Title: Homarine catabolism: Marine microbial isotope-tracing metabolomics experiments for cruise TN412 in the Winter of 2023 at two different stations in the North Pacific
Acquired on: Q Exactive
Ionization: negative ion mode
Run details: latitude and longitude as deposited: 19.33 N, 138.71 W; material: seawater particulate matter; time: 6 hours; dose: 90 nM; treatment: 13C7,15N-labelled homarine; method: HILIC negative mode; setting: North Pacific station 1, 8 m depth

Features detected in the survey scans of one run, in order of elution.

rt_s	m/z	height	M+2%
269	79.956	3.5e4	-
269	157.012	3.1e4	-
271	65.997	8.6e4	-
271	87.008	3.5e4	-
272	214.080	1.9e5	-
273	65.013	2.3e5	-
273	82.029	1.4e5	-
273	148.051	1.3e5	-
273	211.280	4.4e4	-
273	149.046	4.0e4	-
273	95.985	3.0e4	-
274	141.000	1.2e5	-
274	135.035	4.0e4	-
275	171.067	1.0e5	-
275	118.040	9.0e4	-
275	131.035	7.7e4	-
275	175.062	5.3e4	-
275	63.991	3.7e4	-
275	121.040	3.2e4	-
275	249.098	2.4e4	-
277	110.975	1.4e5	-
277	96.959	3.9e4	-
277	112.984	3.2e4	-
278	61.002	1.4e5	-
279	250.036	3.0e4	-
280	82.040	2.1e5	-
280	204.913	5.0e4	-
282	184.007	3.5e4	-
282	325.185	3.1e4	-
283	84.950	1.4e5	-
283	151.039	3.8e4	-
284	215.009	3.9e4	-
285	172.957	3.4e4	-
285	227.202	3.3e4	-
286	61.003	6.2e4	-
287	61.036	7.2e4	-
287	63.991	2.9e4	-
287	123.937	2.5e4	-
288	239.113	3.8e4	-
290	65.013	2.3e5	-
290	92.024	2.2e5	-
290	145.051	1.9e5	-
290	111.055	1.3e5	-
290	130.040	1.1e5	-
290	110.035	1.0e5	-
290	131.035	9.1e4	-
290	124.051	7.3e4	-
290	157.051	7.2e4	-
290	186.078	7.0e4	-
290	114.935	6.9e4	-
290	96.056	6.3e4	-
290	122.035	5.4e4	-
290	144.056	4.2e4	-
290	161.082	3.9e4	-
290	79.956	3.5e4	-
290	198.078	2.5e4	-
291	147.067	6.2e4	-
292	81.045	1.1e5	-
292	123.055	1.0e5	-
292	150.066	8.9e4	-
292	108.056	5.0e4	-
292	162.067	4.7e4	-
292	112.984	3.3e4	-
294	65.997	1.2e5	-
294	146.071	4.1e4	-
294	116.933	3.8e4	-
295	151.039	4.3e4	-
296	114.935	5.4e4	-
296	251.032	3.1e4	-
297	61.027	8.3e4	-
298	105.045	1.4e5	-
298	120.056	1.4e5	-
298	114.019	3.2e4	-
298	215.009	3.1e4	-
299	155.001	8.6e4	-
299	107.024	5.6e4	-
299	95.975	5.1e4	-
299	100.039	4.5e4	-
299	138.066	4.3e4	-
299	325.185	2.8e4	-
299	95.985	2.8e4	-
300	284.268	1.0e5	-
301	99.019	5.8e4	-
302	249.045	3.0e4	-
302	90.970	2.6e4	-
302	123.941	2.6e4	-
303	148.112	4.7e4	-
304	129.055	5.2e4	-
304	222.970	2.9e4	-
304	123.986	2.4e4	-
307	116.933	6.2e4	-
307	95.985	3.3e4	-
308	63.991	3.7e4	-
308	122.967	3.4e4	-
309	79.956	3.3e4	-
310	103.039	9.3e4	-
310	114.935	6.5e4	-
310	80.011	3.4e4	-
310	115.003	3.2e4	-
311	61.027	7.9e4	-
311	239.113	3.1e4	-
312	61.115	1.5e5	-
312	89.023	5.2e4	-
312	212.018	5.2e4	-
313	212.874	4.5e4	-
313	235.121	1.1e5	-
313	87.008	8.7e4	-
313	251.032	3.3e4	-
314	92.024	1.4e5	-
315	130.040	6.2e4	-
316	151.039	4.5e4	-
317	134.046	2.3e5	-
319	93.000	1.9e5	-
319	111.055	7.4e4	-
319	114.935	6.0e4	-
319	163.062	5.5e4	-
319	311.169	4.7e4	-
320	172.957	4.1e4	-
321	74.990	4.8e4	-
321	184.007	4.2e4	-
322	63.991	4.1e4	-
322	134.894	2.9e4	-
323	171.067	4.3e4	-
323	138.940	3.0e4	-
324	61.115	1.9e5	-
324	61.027	7.3e4	-
324	80.011	4.3e4	-
324	101.023	2.9e4	-
325	115.039	8.8e4	-
326	172.957	5.7e4	-
326	95.985	3.8e4	-
328	214.082	1.6e5	-
328	61.115	1.6e5	-
328	61.004	7.3e4	-
328	212.016	3.8e4	-
330	71.013	4.2e4	-
331	121.051	9.7e4	-
331	171.067	4.7e4	-
331	160.949	3.3e4	-
331	123.990	2.4e4	-
332	132.056	1.6e5	-
332	120.056	1.3e5	-
332	68.013	1.3e5	-
332	82.029	1.3e5	-
332	81.045	9.2e4	-
332	95.024	5.9e4	-
332	96.056	5.4e4	-
332	221.155	3.6e4	-
333	114.935	6.1e4	-
333	74.990	3.1e4	-
335	325.184	3.6e4	-
335	473.283	4.9e4	-
336	82.040	2.3e5	-
337	122.966	3.7e4	-
338	194.906	2.5e4	-
339	61.115	1.3e5	-
339	139.975	3.9e4	-
340	61.027	6.7e4	-
341	357.062	3.7e4	-
342	207.066	1.1e5	-
343	214.080	2.3e5	-
343	95.975	4.6e4	-
344	158.008	2.0e5	-
344	210.059	1.8e5	-
344	93.018	6.6e4	-
344	138.066	5.5e4	-
344	211.280	5.4e4	-
344	212.874	5.0e4	-
344	112.984	3.6e4	-
346	85.028	1.7e5	-
346	61.036	6.4e4	-
346	112.998	5.8e4	-
346	94.029	3.5e4	-
347	105.045	1.9e5	-
347	61.115	1.7e5	-
347	130.040	1.5e5	-
347	256.236	1.3e5	-
347	141.001	1.2e5	-
347	148.051	1.2e5	-
347	147.067	9.8e4	-
347	108.056	6.3e4	-
347	129.055	5.5e4	-
347	184.007	4.8e4	-
347	188.905	5.6e4	-
347	139.975	3.6e4	-
348	227.202	3.3e4	-
349	61.027	9.2e4	-
349	114.935	7.3e4	-
349	283.629	5.0e4	-
351	144.056	6.1e4	-
353	214.080	2.5e5	-
353	336.328	8.6e4	-
353	311.169	4.9e4	-
354	251.032	5.2e4	-
355	123.948	3.8e4	-
356	228.070	3.7e4	-
357	171.138	6.1e4	-
357	92.024	2.3e5	-
357	120.056	1.9e5	-
357	121.051	1.8e5	-
